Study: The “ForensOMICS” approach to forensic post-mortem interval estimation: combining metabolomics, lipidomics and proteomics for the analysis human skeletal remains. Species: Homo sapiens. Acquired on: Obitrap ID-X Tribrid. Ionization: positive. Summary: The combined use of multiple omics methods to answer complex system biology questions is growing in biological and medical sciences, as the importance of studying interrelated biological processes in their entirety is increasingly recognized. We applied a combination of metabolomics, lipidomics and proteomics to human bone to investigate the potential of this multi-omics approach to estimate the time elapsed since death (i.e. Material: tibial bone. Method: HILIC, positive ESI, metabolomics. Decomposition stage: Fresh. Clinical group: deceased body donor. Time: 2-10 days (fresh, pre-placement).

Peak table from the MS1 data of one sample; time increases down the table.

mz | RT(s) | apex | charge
301.186 | 546 | 1.3e5 | -
333.152 | 546 | 9.1e4 | -
429.245 | 546 | 8.4e4 | -
589.306 | 546 | 8.0e4 | -
133.133 | 547 | 3.5e5 | 1
371.228 | 547 | 7.6e4 | -
414.233 | 547 | 6.8e4 | -
286.175 | 547 | 6.0e4 | -
808.393 | 547 | 5.7e4 | -
451.227 | 547 | 2.6e5 | 1
184.985 | 547 | 7.9e4 | -
117.138 | 548 | 3.0e5 | -
145.097 | 548 | 2.8e5 | -
421.216 | 548 | 1.9e5 | -
239.111 | 548 | 1.4e5 | -
324.163 | 548 | 1.3e5 | -
309.152 | 548 | 1.2e5 | -
288.202 | 548 | 8.3e4 | -
435.232 | 548 | 7.7e4 | -
289.991 | 548 | 7.1e4 | -
621.390 | 548 | 6.1e4 | -
283.137 | 548 | 6.1e4 | -
492.253 | 549 | 3.4e5 | 1
173.462 | 549 | 2.7e5 | -
704.007 | 549 | 2.2e5 | 2
518.268 | 549 | 2.1e5 | 1
830.375 | 549 | 1.9e5 | 1
491.258 | 549 | 1.9e5 | -
364.195 | 549 | 1.8e5 | -
813.571 | 549 | 1.6e5 | -
420.221 | 549 | 1.4e5 | -
338.179 | 549 | 1.4e5 | -
549.916 | 549 | 1.4e5 | -
470.271 | 549 | 1.3e5 | -
350.962 | 549 | 1.2e5 | -
734.017 | 549 | 1.1e5 | -
406.206 | 549 | 1.0e5 | -
563.290 | 549 | 1.0e5 | -
477.242 | 549 | 1.0e5 | -
726.521 | 549 | 9.7e4 | -
